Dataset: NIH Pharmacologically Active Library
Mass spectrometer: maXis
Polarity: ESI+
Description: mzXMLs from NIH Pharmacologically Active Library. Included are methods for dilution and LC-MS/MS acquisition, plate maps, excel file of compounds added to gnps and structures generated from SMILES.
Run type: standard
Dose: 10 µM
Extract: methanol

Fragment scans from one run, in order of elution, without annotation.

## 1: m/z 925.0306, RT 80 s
545.959	42
565.960	71
677.981	113
789.988	131
791.002	65
791.999	43
922.012	999
923.010	357

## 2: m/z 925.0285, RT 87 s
247.931	43
321.927	41
565.957	52
677.975	82
789.992	110
922.010	999
923.010	292

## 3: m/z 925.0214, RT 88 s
321.927	44
565.961	58
677.977	74
678.977	45
789.992	101
791.000	57
922.008	999
923.016	361

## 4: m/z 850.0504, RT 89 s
175.989	126
237.944	126
256.967	181
287.997	136
289.973	147
300.868	112
301.089	133
337.933	119
359.951	116
365.006	150
388.966	126
391.372	112
432.944	143
523.953	119
592.020	174
636.009	133
655.952	160
658.893	116
666.810	147
675.978	205
676.046	126
706.674	126
720.732	143
807.998	999
809.011	256
809.066	123
809.998	123
811.023	116

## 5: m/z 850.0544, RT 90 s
104.974	160
129.990	249
225.009	198
233.985	156
234.905	190
236.963	143
301.942	160
339.931	156
359.944	143
412.768	143
431.953	148
442.965	143
452.935	249
452.969	156
453.961	190
477.979	152
482.319	160
543.960	152
563.963	185
567.590	164
655.989	177
695.985	148
735.814	156
790.971	164
807.996	999
808.999	514
809.971	148
843.797	190

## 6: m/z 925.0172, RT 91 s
677.976	80
789.992	125
790.992	45
922.009	999
923.011	359

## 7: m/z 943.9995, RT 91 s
234.259	138
352.032	138
395.473	126
420.928	162
430.822	154
474.839	142
476.875	111
482.852	115
498.498	197
499.512	186
510.001	150
510.802	126
555.643	115
556.840	99
577.787	115
615.764	134
641.063	130
658.827	126
673.353	107
710.451	154
735.004	154
758.154	103
770.959	103
774.605	118
829.967	146
901.990	261
902.942	103
943.997	999

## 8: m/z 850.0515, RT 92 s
161.034	179
192.956	162
251.900	145
254.967	188
267.007	158
297.968	188
324.926	192
351.912	205
352.006	162
388.966	137
411.945	141
440.003	205
451.945	184
523.921	188
542.000	218
549.290	158
564.947	137
564.994	145
655.923	145
655.967	230
693.960	137
716.778	162
717.018	137
745.623	154
790.003	137
807.999	978
808.006	999
809.016	278

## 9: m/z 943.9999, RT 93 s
201.059	162
302.787	144
357.919	140
424.878	225
430.058	95
451.509	166
454.759	81
458.795	153
503.791	140
536.934	67
563.888	95
649.922	239
667.746	153
685.029	126
705.780	149
711.752	108
733.926	140
808.271	85
828.661	112
838.787	130
845.770	175
846.650	130
876.024	144
893.286	95
902.003	112
904.079	135
921.994	140
943.993	999

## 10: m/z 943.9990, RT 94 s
150.962	285
172.822	139
391.935	202
393.702	139
394.888	247
396.487	171
406.493	329
486.717	228
507.492	139
548.819	202
559.035	234
565.946	177
574.758	177
578.730	240
607.088	266
639.945	316
644.560	215
744.018	285
746.885	253
789.997	171
825.633	202
843.664	234
857.904	253
882.013	139
902.002	247
903.028	202
927.283	171
943.986	999

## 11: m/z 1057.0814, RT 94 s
134.961	221
136.075	999
137.071	196
279.193	272
296.908	259
376.974	240
510.671	196
609.700	183
659.706	259
712.719	266
724.927	329
734.303	303
764.045	272
857.951	272
922.000	202
943.980	974
944.117	322
944.251	215
944.685	177
944.987	360
945.047	303
949.432	190
977.864	221
977.947	202
991.999	190
995.871	158
1038.980	202
1039.949	228

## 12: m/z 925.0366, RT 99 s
453.951	45
545.953	43
565.958	43
657.967	44
677.974	141
789.984	132
791.006	72
922.007	999
923.013	358

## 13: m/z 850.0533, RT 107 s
175.992	147
176.986	184
197.169	133
234.954	136
267.990	136
319.932	147
379.017	133
398.133	130
411.940	153
464.830	164
523.957	133
563.963	153
564.948	150
593.701	140
608.800	167
656.968	126
667.884	140
675.981	170
677.999	153
689.197	126
696.999	143
719.066	164
763.902	153
772.972	126
787.024	147
807.999	999
809.009	249
809.995	150

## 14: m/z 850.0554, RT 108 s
124.979	106
136.917	182
155.983	171
245.934	137
247.954	156
308.965	125
317.199	122
319.920	125
411.964	160
451.948	133
515.852	122
523.934	232
541.991	99
563.944	167
584.004	129
611.160	118
623.532	91
627.146	194
628.103	171
635.974	144
675.746	76
675.998	122
676.983	91
736.613	99
773.050	171
808.005	999
808.995	129
816.445	103

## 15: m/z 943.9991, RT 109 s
259.054	899
263.303	999
331.123	839
364.999	739
418.718	360
427.680	280
427.709	420
442.492	999
451.488	639
478.789	479
495.725	500
507.519	659
565.965	779
635.216	819
647.100	399
704.655	779
723.257	539
723.712	420
780.144	659
788.672	200
809.664	420
901.974	439
915.310	599
917.063	579
922.018	519
936.665	819
941.251	360
942.088	420

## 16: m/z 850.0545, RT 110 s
119.940	317
177.015	274
203.897	347
246.915	207
287.994	244
319.943	225
335.946	250
340.922	225
359.004	323
451.961	360
494.892	335
500.983	231
532.695	207
541.806	219
544.965	256
563.963	250
607.098	250
635.994	335
654.217	213
655.974	463
656.015	213
675.946	286
675.983	372
676.972	225
680.416	231
695.996	335
807.993	999
809.004	639

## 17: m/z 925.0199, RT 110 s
321.931	45
565.968	48
677.975	76
789.991	123
922.012	999
923.012	270

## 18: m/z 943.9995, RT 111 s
424.459	121
451.471	121
452.097	57
453.949	114
460.498	82
498.520	167
532.833	82
600.759	50
609.444	78
636.903	82
657.964	96
672.765	96
706.579	132
789.992	100
872.023	75
902.057	139
902.948	100
925.928	92
933.494	46
943.995	999

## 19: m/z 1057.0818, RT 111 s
108.051	178
134.965	187
136.074	516
137.080	164
154.077	219
576.702	87
598.863	119
657.979	205
794.036	105
810.984	110
819.816	91
864.347	182
882.025	132
886.470	128
912.873	73
922.024	105
922.109	205
929.182	78
943.993	999
944.190	182
944.966	110
945.019	187
945.469	100
946.632	110
947.520	78
948.170	64
949.132	68
1022.998	82

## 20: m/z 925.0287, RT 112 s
565.962	47
677.973	74
789.978	100
922.012	999
923.010	296

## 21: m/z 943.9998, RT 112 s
161.019	145
321.759	183
327.724	132
386.477	183
424.463	217
424.968	247
432.402	128
451.492	217
470.274	136
480.489	149
488.801	132
525.932	123
545.909	170
565.969	170
578.888	132
607.269	145
653.118	128
670.856	128
677.978	166
755.619	136
767.642	166
823.170	157
882.539	166
901.979	145
902.057	208
903.038	128
942.258	191
943.988	999

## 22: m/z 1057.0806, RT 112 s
68.973	125
114.104	182
119.968	43
136.073	289
136.100	121
228.116	193
339.043	89
487.767	125
565.927	118
572.598	100
581.414	146
687.677	121
749.836	114
781.929	121
898.021	103
926.695	100
943.993	999
944.075	128
944.276	43
944.999	275
945.983	50
948.642	111
1013.705	128
1021.966	86
1024.927	125
1039.891	71
1039.952	107

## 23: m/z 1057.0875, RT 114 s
132.991	112
136.073	386
139.059	187
140.060	116
401.421	124
523.953	182
563.704	174
667.062	75
789.998	112
845.110	145
851.853	124
884.089	191
910.650	120
943.986	999
945.000	311
945.090	120
948.268	54
949.010	70
950.482	66
1009.648	216
1020.987	170
1037.974	116
1039.898	120
1039.962	182

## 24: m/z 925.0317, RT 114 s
321.927	47
453.948	45
545.949	44
565.961	77
677.976	98
789.985	101
790.994	55
922.009	999
923.014	379

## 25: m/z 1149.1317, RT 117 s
215.905	120
222.835	91
227.092	138
227.167	50
228.122	999
229.126	102
417.814	60
704.586	91
717.136	57
729.710	76
739.631	76
793.672	65
824.753	50
831.476	63
923.016	57
999.347	68

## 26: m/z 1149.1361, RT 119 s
226.065	121
227.122	132
228.120	999
229.120	244
230.817	97
249.886	115
263.258	64
348.289	51
408.803	72
658.623	48
678.061	59
708.718	121
798.889	115
830.616	54
885.694	86
943.983	91
944.031	67
945.022	132
951.684	48
1010.843	94
1023.068	59

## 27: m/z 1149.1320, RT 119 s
49.069	163
76.975	115
105.010	121
225.084	131
227.068	124
228.120	999
229.125	233
231.123	112
784.592	64
853.810	83
883.616	73
910.091	57
943.976	51
953.189	83
956.892	86
1010.970	86
1063.566	115

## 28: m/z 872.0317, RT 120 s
389.912	414
392.877	216
443.711	288
496.948	252
504.940	252
509.763	342
540.199	144
570.804	216
668.610	234
679.072	216
829.982	999

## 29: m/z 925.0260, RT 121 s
565.960	62
677.974	90
789.990	116
790.984	49
922.008	999
923.013	283

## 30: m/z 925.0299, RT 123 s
677.975	85
789.990	111
922.013	999
923.015	289

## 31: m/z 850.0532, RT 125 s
111.975	100
132.996	141
173.989	126
226.951	129
229.127	100
268.000	97
317.947	106
319.931	156
359.927	129
427.977	120
438.941	97
451.945	103
481.000	97
508.910	165
510.726	106
523.958	153
543.972	97
612.909	103
622.942	100
628.009	112
629.796	115
635.964	159
655.973	232
675.954	103
676.006	100
808.005	999
808.583	132
809.005	126

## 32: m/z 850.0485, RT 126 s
234.960	202
235.977	170
258.974	143
276.972	188
299.954	161
320.928	211
411.944	197
431.930	157
445.259	152
469.002	179
471.955	206
503.939	211
521.959	179
541.996	197
543.966	166
544.961	143
583.744	179
583.980	211
635.979	175
638.743	161
654.482	251
675.964	148
746.706	166
807.570	170
808.003	999
808.984	233
809.024	242
810.027	193

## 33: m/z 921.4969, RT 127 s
134.993	91
185.951	90
229.919	154
247.935	94
249.009	101
301.960	81
321.931	154
331.977	106
341.936	235
394.259	87
431.953	140
432.930	81
433.937	95
441.028	78
453.948	319
454.931	129
545.960	236
565.969	237
566.953	188
576.104	80
612.677	81
657.966	83
675.973	117
677.974	657
678.968	160
789.985	999
790.989	317
900.940	85

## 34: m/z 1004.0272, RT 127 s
229.118	247
336.227	311
388.217	147
485.739	159
507.739	194
511.959	217
523.866	182
524.787	188
564.777	135
580.920	112
621.085	253
647.651	359
658.853	294
664.094	229
677.958	200
715.676	53
717.482	206
725.206	253
727.948	212
751.379	217
943.909	253
943.998	999
944.992	176
959.578	229

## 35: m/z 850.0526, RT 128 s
139.987	321
160.994	277
245.933	277
246.999	233
256.967	277
317.929	284
319.941	539
332.965	248
337.959	277
431.951	270
461.819	474
463.428	233
538.808	270
539.927	262
543.950	321
562.004	328
564.952	219
583.937	314
626.668	270
632.911	226
635.733	321
675.941	255
756.555	262
801.372	233
807.999	999
808.095	255
809.015	445
810.001	387

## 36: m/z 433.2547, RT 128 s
144.981	175
175.093	135
228.121	999
229.127	155
230.932	47
250.865	98
253.187	122
292.888	115
305.129	138
353.116	91
377.268	162

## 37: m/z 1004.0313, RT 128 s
230.960	175
231.072	67
254.837	366
489.879	258
509.889	258
548.469	375
597.972	350
621.889	125
653.438	208
657.923	142
659.246	108
662.126	291
677.958	300
692.729	225
698.419	466
735.927	308
773.128	108
789.981	191
797.809	216
853.858	250
886.162	341
893.107	191
923.004	142
943.836	275
943.987	999
944.992	241
945.995	233
999.209	117

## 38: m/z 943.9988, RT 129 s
191.061	176
228.133	176
263.966	116
268.010	86
341.963	251
356.877	49
430.042	67
442.496	86
474.809	123
480.507	75
507.488	258
523.816	127
546.937	71
566.960	138
610.841	60
677.994	172
695.167	120
700.693	101
786.656	49
800.842	116
808.311	101
830.788	82
843.578	157
901.980	176
902.996	86
943.995	999

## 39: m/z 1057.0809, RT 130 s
46.908	211
114.106	384
117.009	307
136.071	999
137.066	218
154.079	314
228.115	218
229.115	250
489.906	263
515.916	147
520.937	230
555.878	224
611.781	237
616.194	192
624.647	237
647.434	173
790.009	186
927.072	173
942.302	179
943.990	698
944.982	410
945.371	192
945.968	263
947.232	160
947.337	230
950.390	147
975.992	211
996.097	199

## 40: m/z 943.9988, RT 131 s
339.226	140
374.959	135
389.005	314
433.959	191
450.850	258
454.827	90
455.952	270
481.000	292
484.362	129
492.778	202
498.956	281
507.981	230
518.478	213
560.820	247
576.764	157
672.083	95
677.973	185
678.072	118
690.739	230
708.427	168
716.837	225
750.545	146
852.933	202
884.113	247
902.016	118
903.002	123
930.583	219
943.992	999

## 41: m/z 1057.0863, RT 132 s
94.950	220
111.082	152
135.005	132
136.070	176
136.094	272
228.119	204
297.951	160
431.934	84
451.873	124
511.729	160
527.457	200
678.880	84
679.720	84
682.104	140
718.778	124
748.125	116
765.988	164
942.154	144
943.823	144
943.983	999
945.004	292
945.042	108
945.952	136
946.974	144
962.015	112
1008.990	88
1013.965	96
1027.994	184

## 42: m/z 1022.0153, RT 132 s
228.119	269
493.065	321
503.125	226
519.507	339
579.127	43
599.979	252
631.715	182
648.705	156
652.701	321
658.776	226
712.102	321
733.031	113
791.861	96
943.988	999
945.993	295
954.443	348

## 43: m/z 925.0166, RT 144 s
565.958	49
677.976	137
789.991	69
922.008	999
923.014	372
925.015	47

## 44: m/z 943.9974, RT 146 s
150.970	390
180.191	211
259.118	398
342.924	309
395.485	430
424.480	179
437.328	292
442.492	81
451.475	276
451.505	406
507.506	325
543.985	97
563.798	235
578.400	357
629.725	309
656.693	235
663.751	268
707.860	195
724.510	284
728.984	309
795.972	154
844.786	244
877.545	244
903.044	292
934.053	114
941.349	455
944.004	999

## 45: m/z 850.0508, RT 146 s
176.960	258
228.901	328
236.883	382
236.958	382
250.915	359
256.919	351
319.859	406
327.994	343
329.994	429
339.943	312
351.883	265
360.945	460
440.819	289
451.958	297
456.956	273
529.292	289
563.962	273
583.987	546
645.000	343
655.959	328
675.979	593
695.020	273
807.457	304
807.989	999
808.961	515
809.042	304
810.927	328
824.255	406

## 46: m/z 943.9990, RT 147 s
136.068	83
150.963	301
355.814	177
405.963	83
483.885	207
498.987	201
509.261	266
565.960	248
598.776	177
599.672	183
606.412	118
655.684	142
677.859	89
698.966	160
789.983	219
902.004	207
903.026	148
909.701	112
920.285	77
922.019	165
928.733	225
943.991	999

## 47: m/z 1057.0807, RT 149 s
124.935	125
136.073	722
137.078	180
140.900	164
338.856	125
488.775	109
523.543	101
668.065	148
672.708	156
684.738	98
735.761	98
758.017	144
766.909	113
784.314	105
806.654	140
879.793	121
895.989	82
921.977	113
924.940	109
942.675	121
943.103	90
943.999	999
944.362	133
944.983	390
947.006	101
950.721	137
995.934	86
1033.894	129

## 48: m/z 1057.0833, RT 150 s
107.964	91
114.104	75
133.033	88
136.075	369
137.075	115
138.086	131
141.044	80
265.125	123
493.344	85
554.045	125
629.791	80
636.748	107
704.132	83
743.197	75
789.987	104
793.308	77
820.073	99
882.493	80
933.415	144
943.995	999
944.148	134
945.019	96
977.960	85
1006.956	83
1019.958	69
1036.551	80
1037.910	93
1046.861	93

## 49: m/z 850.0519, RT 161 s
205.041	215
227.002	206
228.020	176
308.923	181
319.938	196
339.281	181
376.174	206
401.983	186
411.936	181
451.961	260
462.007	181
469.972	191
493.830	201
523.960	196
533.187	176
543.963	196
544.972	211
560.500	215
563.990	348
568.216	201
585.265	225
605.917	171
636.918	211
675.984	348
695.993	191
808.005	999
809.016	284
810.078	230

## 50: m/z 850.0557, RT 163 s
134.998	123
175.987	138
212.918	175
227.993	134
234.960	93
288.007	186
317.937	190
337.956	119
358.929	145
391.967	127
421.970	130
440.982	119
460.994	112
516.888	97
543.958	134
557.667	97
563.971	153
583.975	164
597.919	186
616.812	130
634.314	149
644.040	149
655.959	127
675.976	130
688.487	112
693.960	108
808.002	999
808.998	186

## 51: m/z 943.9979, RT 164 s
150.973	492
158.970	676
279.832	738
369.809	369
403.009	446
416.026	399
452.432	492
454.988	507
480.489	999
492.111	661
507.501	599
509.359	415
534.985	399
559.774	615
560.702	507
576.845	384
580.786	430
586.951	399
607.898	538
654.976	461
715.351	476
756.790	538
776.923	446
788.572	538
790.977	384
804.236	492
902.016	399
941.691	568
